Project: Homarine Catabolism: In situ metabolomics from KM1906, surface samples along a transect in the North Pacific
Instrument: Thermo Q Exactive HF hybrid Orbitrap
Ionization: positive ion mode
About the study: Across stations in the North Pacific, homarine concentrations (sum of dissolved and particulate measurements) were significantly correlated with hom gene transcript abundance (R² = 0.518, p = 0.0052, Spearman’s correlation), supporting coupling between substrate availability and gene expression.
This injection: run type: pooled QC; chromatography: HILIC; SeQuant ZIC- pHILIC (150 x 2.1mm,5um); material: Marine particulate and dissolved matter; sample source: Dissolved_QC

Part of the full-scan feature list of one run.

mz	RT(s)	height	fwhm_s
138.066	1042	1.9e4	25
660.817	1042	1.8e4	22
504.884	1043	2.4e4	113
66.035	1043	2.2e4	52
199.054	1045	2.3e4	295
273.254	1045	1.9e4	23
112.980	1045	1.8e4	21
193.159	1046	2.2e4	37
249.961	1047	2.6e4	61
113.035	1047	1.8e4	24
124.040	1048	1.8e4	36
210.029	1050	2.2e4	153
521.359	1050	3.2e4	19
125.973	1050	2.3e4	156
252.109	1050	1.9e4	66
533.351	1052	2.0e4	7
278.862	1053	4.0e4	16
568.734	1053	2.4e4	11
189.113	1053	2.2e4	21
172.097	1053	2.1e4	79
208.170	1053	2.0e4	8
602.747	1053	2.0e4	9
340.866	1054	1.0e5	17
303.915	1054	8.0e4	15
362.848	1054	6.4e4	20
300.844	1054	4.3e4	17
307.946	1054	3.7e4	17
170.997	1054	3.6e4	88
298.959	1054	3.5e4	13
536.841	1054	2.8e4	9
439.884	1054	2.8e4	12
516.864	1054	2.6e4	9
423.818	1054	2.4e4	16
475.298	1054	2.4e4	35
522.818	1054	2.4e4	15
360.907	1054	2.3e4	17
113.060	1054	2.1e4	6
781.695	1054	2.1e4	8
493.328	1054	2.0e4	32
227.525	1054	1.9e4	99
